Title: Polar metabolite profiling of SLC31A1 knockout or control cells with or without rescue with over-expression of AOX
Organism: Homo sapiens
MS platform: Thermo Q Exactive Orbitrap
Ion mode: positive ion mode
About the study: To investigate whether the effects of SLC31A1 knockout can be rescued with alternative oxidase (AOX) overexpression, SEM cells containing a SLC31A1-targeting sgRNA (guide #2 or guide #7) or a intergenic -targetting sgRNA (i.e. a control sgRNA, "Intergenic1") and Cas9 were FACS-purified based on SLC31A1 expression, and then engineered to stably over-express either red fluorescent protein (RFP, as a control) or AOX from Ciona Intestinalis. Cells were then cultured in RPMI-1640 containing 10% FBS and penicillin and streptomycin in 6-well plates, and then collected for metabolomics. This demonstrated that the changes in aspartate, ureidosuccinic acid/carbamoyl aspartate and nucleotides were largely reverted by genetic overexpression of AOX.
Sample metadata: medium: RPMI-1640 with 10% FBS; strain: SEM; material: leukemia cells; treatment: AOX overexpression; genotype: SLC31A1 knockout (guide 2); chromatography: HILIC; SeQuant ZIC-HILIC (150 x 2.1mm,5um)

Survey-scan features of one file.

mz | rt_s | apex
339.069 | 537 | 2.9e5
327.070 | 537 | 2.1e5
375.039 | 537 | 2.1e5
430.063 | 537 | 1.8e5
414.123 | 537 | 1.6e5
693.130 | 537 | 1.5e5
460.054 | 537 | 1.2e5
234.061 | 537 | 1.0e5
398.015 | 537 | 9.4e4
480.133 | 537 | 6.3e4
491.100 | 537 | 5.3e4
743.086 | 539 | 1.3e5
281.061 | 539 | 1.2e5
391.017 | 539 | 1.1e5
375.051 | 539 | 8.6e4
366.101 | 539 | 7.8e4
505.118 | 539 | 7.5e4
445.977 | 539 | 7.0e4
415.097 | 539 | 6.7e4
347.058 | 540 | 3.3e5
428.138 | 540 | 3.2e5
848.125 | 540 | 2.7e5
403.083 | 540 | 2.1e5
85.052 | 540 | 1.6e5
253.092 | 540 | 1.1e5
317.047 | 540 | 1.0e5
385.073 | 540 | 9.2e4
413.036 | 540 | 9.1e4
103.058 | 540 | 8.9e4
363.031 | 540 | 7.7e4
293.106 | 540 | 7.0e4
381.101 | 540 | 6.6e4
233.085 | 540 | 5.6e4
130.090 | 542 | 2.9e5
102.128 | 542 | 2.5e5
73.790 | 542 | 2.5e5
416.066 | 542 | 2.1e5
408.112 | 542 | 1.6e5
686.091 | 542 | 1.5e5
789.124 | 542 | 1.4e5
320.060 | 542 | 1.3e5
361.074 | 542 | 9.8e4
73.789 | 542 | 7.6e4
523.129 | 542 | 6.3e4
147.029 | 543 | 1.8e5
321.079 | 543 | 1.5e5
111.055 | 543 | 1.4e5
431.057 | 543 | 1.4e5
149.071 | 543 | 1.1e5
231.050 | 543 | 1.1e5
409.096 | 543 | 9.7e4
219.047 | 543 | 9.1e4
130.066 | 543 | 7.9e4
183.076 | 543 | 7.8e4
132.102 | 543 | 6.2e4
134.058 | 545 | 2.8e5
130.010 | 545 | 2.8e5
291.082 | 545 | 1.9e5
225.039 | 545 | 1.3e5
301.113 | 545 | 1.1e5
259.092 | 545 | 8.6e4
364.096 | 545 | 8.5e4
227.066 | 545 | 8.0e4
136.022 | 545 | 6.7e4
461.016 | 545 | 6.4e4
157.061 | 546 | 3.3e5
492.114 | 546 | 2.0e5
200.055 | 546 | 1.7e5
457.129 | 546 | 1.3e5
350.107 | 546 | 1.0e5
209.044 | 546 | 9.1e4
70.029 | 546 | 7.7e4
543.167 | 548 | 2.6e5
133.057 | 548 | 2.4e5
433.107 | 548 | 1.9e5
254.087 | 548 | 1.5e5
188.055 | 548 | 1.4e5
231.061 | 548 | 1.1e5
309.092 | 548 | 9.1e4
88.059 | 548 | 8.6e4
153.066 | 548 | 7.0e4
378.101 | 548 | 6.2e4
182.045 | 548 | 6.0e4
365.080 | 548 | 5.3e4
340.086 | 549 | 3.1e5
569.144 | 549 | 1.8e5
346.063 | 549 | 1.6e5
365.105 | 549 | 1.3e5
305.097 | 549 | 1.2e5
303.069 | 549 | 1.1e5
271.043 | 549 | 9.7e4
308.097 | 549 | 9.1e4
323.144 | 549 | 7.5e4
181.097 | 549 | 7.1e4
124.063 | 549 | 5.6e4
617.107 | 549 | 4.9e4
303.081 | 551 | 2.0e5
449.089 | 551 | 1.7e5
473.118 | 551 | 1.6e5
329.047 | 551 | 1.3e5
259.043 | 551 | 1.0e5
195.076 | 551 | 9.7e4
368.117 | 551 | 7.1e4
201.087 | 551 | 6.6e4
430.090 | 551 | 6.2e4
120.044 | 551 | 6.1e4
164.091 | 551 | 5.4e4
421.107 | 551 | 4.9e4
354.102 | 551 | 4.4e4
363.052 | 552 | 2.6e5
345.041 | 552 | 1.7e5
185.056 | 552 | 1.3e5
155.045 | 552 | 1.3e5
339.102 | 552 | 1.2e5
267.097 | 552 | 9.7e4
491.100 | 552 | 6.9e4
451.106 | 552 | 6.5e4
298.039 | 552 | 5.2e4
276.090 | 552 | 5.2e4
318.080 | 552 | 5.1e4
316.063 | 554 | 2.7e5
290.098 | 554 | 2.3e5
407.080 | 554 | 1.9e5
302.097 | 554 | 1.8e5
463.088 | 554 | 1.6e5
323.107 | 554 | 1.5e5
127.039 | 554 | 1.2e5
389.070 | 554 | 1.2e5
401.069 | 554 | 1.1e5
449.068 | 554 | 8.9e4
480.134 | 554 | 8.8e4
333.102 | 554 | 8.8e4
427.098 | 554 | 7.7e4
414.104 | 554 | 6.9e4
570.146 | 554 | 5.8e4
248.124 | 555 | 1.5e5
369.052 | 555 | 1.5e5
133.069 | 555 | 1.1e5
305.086 | 555 | 1.0e5
447.111 | 555 | 6.2e4
387.090 | 555 | 6.0e4
346.112 | 555 | 5.0e4
361.182 | 557 | 3.5e5
144.066 | 557 | 1.9e5
364.123 | 557 | 1.8e5
101.060 | 557 | 1.3e5
412.040 | 557 | 1.2e5
196.060 | 557 | 1.0e5
470.113 | 557 | 8.1e4
128.071 | 557 | 7.2e4
167.154 | 557 | 7.0e4
435.092 | 557 | 5.8e4
88.112 | 558 | 1.8e5
399.249 | 558 | 9.6e4
100.076 | 558 | 8.1e4
143.154 | 558 | 4.4e4
180.087 | 560 | 2.1e5
358.097 | 560 | 7.0e4
152.070 | 560 | 5.6e4
416.138 | 560 | 5.4e4
216.087 | 560 | 4.1e4
265.111 | 561 | 2.6e5
172.060 | 561 | 2.5e5
148.070 | 561 | 1.9e5
494.150 | 561 | 1.6e5
85.028 | 561 | 1.6e5
130.058 | 561 | 1.3e5
556.148 | 561 | 1.1e5
384.113 | 561 | 1.0e5
602.154 | 561 | 9.5e4
507.113 | 561 | 9.4e4
309.226 | 561 | 9.3e4
173.081 | 561 | 9.3e4
510.144 | 561 | 9.3e4
421.334 | 561 | 9.1e4
227.114 | 561 | 8.7e4
530.171 | 561 | 8.2e4
512.160 | 561 | 8.1e4
115.123 | 561 | 7.5e4
332.078 | 561 | 6.0e4
500.160 | 561 | 5.4e4
572.143 | 561 | 5.0e4
130.090 | 563 | 2.3e5
130.011 | 563 | 2.2e5
554.132 | 563 | 1.7e5
574.159 | 563 | 1.3e5
317.082 | 563 | 1.3e5
89.055 | 563 | 1.2e5
528.156 | 563 | 1.2e5
227.103 | 563 | 1.1e5
107.065 | 563 | 1.0e5
226.038 | 563 | 1.0e5
80.049 | 563 | 9.5e4
512.123 | 563 | 9.0e4
365.069 | 563 | 9.0e4
138.091 | 563 | 8.6e4
141.139 | 563 | 7.6e4
165.113 | 563 | 7.1e4
542.135 | 563 | 6.1e4
75.031 | 563 | 5.8e4
